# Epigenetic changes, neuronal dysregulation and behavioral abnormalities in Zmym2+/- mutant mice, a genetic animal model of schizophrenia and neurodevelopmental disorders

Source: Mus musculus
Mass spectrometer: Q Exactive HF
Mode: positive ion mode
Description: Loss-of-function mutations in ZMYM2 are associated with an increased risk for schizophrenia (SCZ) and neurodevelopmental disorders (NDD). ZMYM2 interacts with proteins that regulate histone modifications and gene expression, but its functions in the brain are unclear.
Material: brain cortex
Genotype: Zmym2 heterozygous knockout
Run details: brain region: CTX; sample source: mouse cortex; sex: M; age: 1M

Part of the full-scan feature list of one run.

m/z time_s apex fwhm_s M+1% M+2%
198.038 380 1.3e6 3 - -
244.079 380 1.1e6 5 10 -
194.093 380 1.0e6 6 - -
159.028 380 8.8e5 4 - -
219.027 380 8.6e5 5 7 -
125.071 380 5.9e5 4 - -
116.107 380 2.2e6 2 - -
198.037 380 1.5e6 2 7 -
504.307 380 7.1e5 3 29 4
205.057 380 3.3e5 5 - -
165.114 381 2.2e6 15 - -
101.071 381 2.7e6 4 - -
100.076 381 2.1e6 6 - -
125.071 381 5.7e5 13 9 -
97.076 381 4.0e5 10 - -
125.084 381 3.2e5 2 - -
221.092 381 8.5e5 4 12 -
365.105 381 4.1e5 5 - -
480.309 382 2.4e6 4 29 -
198.185 382 1.5e6 6 - -
111.092 382 1.3e6 3 - -
114.066 382 6.4e5 11 - -
182.985 382 5.6e5 7 - -
245.074 382 3.7e5 4 9 -
266.075 382 3.3e5 4 - -
265.089 382 2.6e5 5 - -
159.028 382 1.3e6 3 7 -
291.070 382 8.9e5 5 10 -
268.104 382 4.2e5 8 - -
307.044 382 4.2e5 5 12 8
198.038 382 1.1e6 2 - -
194.093 382 1.0e6 3 - -
132.077 382 3.8e5 8 - -
198.185 383 1.5e6 2 - -
181.097 383 2.6e5 9 - -
266.175 383 4.2e5 4 19 -
154.072 383 1.3e6 1 - -
125.084 383 3.1e5 3 - -
111.092 384 1.3e6 2 - -
87.055 384 6.9e5 5 - -
137.046 384 7.3e5 5 - -
454.293 385 2.9e6 4 24 2
166.098 385 5.5e5 1 - -
198.185 385 1.5e6 2 - -
160.076 386 2.7e6 2 12 -
111.092 386 1.4e6 2 - -
166.098 386 5.0e5 3 - -
194.093 386 1.2e6 4 11 -
159.113 386 5.1e5 40 - -
104.071 386 3.0e5 2 - -
160.076 386 3.1e6 2 10 -
100.076 386 2.0e6 2 - -
177.102 386 1.4e6 3 10 -
196.170 386 8.9e5 9 - -
182.985 386 6.3e5 13 - -
306.264 386 5.6e5 7 17 -
114.066 386 4.6e5 3 7 -
125.084 386 3.5e5 4 - -
141.959 386 3.5e5 18 - -
116.107 387 2.9e6 7 - -
198.185 387 1.6e6 4 - -
194.093 388 1.1e6 4 - -
100.076 388 2.0e6 4 - -
159.113 388 5.1e5 4 - -
114.067 388 4.9e5 5 - -
125.108 388 3.9e5 15 - -
166.098 389 5.2e5 4 - -
104.071 389 3.1e5 2 - -
74.097 389 3.5e5 20 - -
116.107 389 3.0e6 3 - -
123.056 390 3.7e5 1 - -
111.092 390 1.4e6 5 8 -
199.108 390 3.8e5 24 - -
362.254 390 2.9e5 3 17 -
116.107 391 3.0e6 1 7 -
125.084 391 3.4e5 1 10 -
130.050 391 9.8e5 6 - -
151.075 391 7.2e5 1 - -
159.113 391 5.1e5 2 - -
97.076 391 4.7e5 8 - -
100.076 391 1.9e6 2 - -
168.102 391 6.8e5 2 11 -
111.092 392 1.4e6 1 - -
194.093 392 9.8e5 3 - -
151.075 392 9.0e5 2 12 -
166.098 392 3.9e5 2 - -
104.071 392 2.9e5 4 - -
116.107 392 2.9e6 3 - -
125.084 392 3.3e5 3 - -
181.097 392 3.0e5 10 - -
125.091 392 2.0e6 5 - -
230.140 392 2.6e5 13 14 -
87.044 392 2.5e5 3 - -
97.076 394 3.9e5 2 - -
184.073 394 2.7e5 2 - -
794.605 394 3.9e5 8 53 -
159.113 394 3.5e5 3 - -
790.574 395 8.7e5 3 50 -
126.022 395 2.7e6 3 - -
114.066 396 1.1e6 1 - -
114.066 397 2.6e6 1 - -
205.097 397 1.7e6 1 - -
100.076 397 1.1e6 2 - -
766.574 397 7.0e5 4 46 12
184.073 397 6.7e5 3 - -
101.071 397 1.6e6 2 - -
165.114 397 3.8e5 7 - -
89.618 398 3.2e5 3 - -
86.950 398 4.1e5 1 - -
227.125 398 7.3e5 1 - -
89.617 398 4.1e5 3 - -
144.982 399 3.5e5 7 - -
188.071 399 2.3e6 3 13 -
796.584 399 9.0e5 5 47 13
184.073 399 8.1e5 2 - -
227.125 400 1.5e6 2 10 -
87.062 400 1.2e6 1 - -
792.589 400 5.4e5 4 51 -
448.342 400 3.1e5 4 - -
86.951 400 2.7e6 3 - -
86.951 400 1.7e6 1 - -
87.063 400 1.3e6 3 - -
195.894 400 2.6e5 3 - -
780.553 400 1.5e6 4 50 -
195.640 400 7.3e5 3 13 -
195.643 400 5.5e5 3 17 -
195.891 400 3.6e5 3 - -
87.173 400 3.3e5 3 - -
783.529 400 2.7e5 3 - -
86.950 401 2.7e6 2 - -
87.062 401 1.3e6 2 - -
768.589 401 1.1e6 3 45 -
87.622 401 9.1e5 1 - -
87.398 402 8.0e5 2 - -
428.373 402 7.3e5 4 27 4
87.174 402 3.5e5 5 - -
744.590 402 1.0e6 4 45 -
116.107 402 6.7e5 5 - -
87.510 402 4.1e5 4 - -
768.553 402 2.7e5 3 64 -
197.152 402 4.8e5 4 - -
87.511 402 2.7e5 4 - -
84.508 403 2.2e6 1 - -
87.622 403 1.8e6 4 - -
87.398 403 9.4e5 4 - -
426.358 403 8.2e5 3 27 7
87.399 403 5.6e5 2 - -
111.092 403 3.6e5 7 - -
772.620 403 3.4e5 7 55 -
197.155 403 3.3e5 4 17 -
87.623 403 1.0e6 4 - -
87.734 403 8.5e5 4 - -
87.735 403 5.4e5 4 - -
772.583 403 5.1e5 5 55 -
774.600 404 3.1e6 4 48 14
84.619 404 2.5e6 1 - -
146.092 404 4.3e5 3 - -
761.620 405 5.3e5 7 - -
334.222 405 2.9e5 4 26 -
84.620 405 2.2e6 5 - -
190.147 405 1.5e6 4 18 -
190.144 405 2.0e6 4 13 -
190.395 405 1.0e6 5 - -
190.398 405 7.0e5 5 13 -
761.546 406 9.8e5 5 - -
84.731 406 8.6e5 5 - -
84.284 406 3.3e5 6 - -
84.843 407 2.9e5 4 - -
84.732 407 9.5e5 5 - -
124.087 407 2.2e6 2 - -
760.648 407 2.9e5 5 - -
81.617 407 2.2e6 1 - -
84.732 407 2.8e5 5 - -
746.570 408 2.3e6 5 47 -
730.538 408 3.8e5 6 - -
81.505 408 3.0e5 7 - -
748.584 408 1.6e6 6 43 13
81.729 408 2.5e6 2 - -
81.393 409 6.9e5 7 - -
81.394 409 4.8e5 6 - -
400.342 409 1.2e6 5 29 -
166.086 409 1.0e6 1 - -
735.603 409 4.1e5 2 - -
81.729 410 2.7e6 5 - -
81.729 410 1.8e6 4 - -
183.640 410 1.7e6 4 12 -
184.074 410 1.6e6 13 - -
183.643 410 1.3e6 4 12 -
718.574 410 9.9e5 8 - -
183.891 410 7.9e5 6 - -
81.840 410 6.7e5 5 - -
183.894 410 5.8e5 6 - -
215.093 410 4.6e5 6 - -
81.841 410 4.5e5 5 - -
174.137 410 2.0e6 1 - -
101.071 410 1.3e6 2 - -
719.578 410 4.4e5 9 - -
720.590 411 3.0e6 4 48 10
738.581 411 6.8e5 5 - -
704.522 411 5.8e5 4 56 -
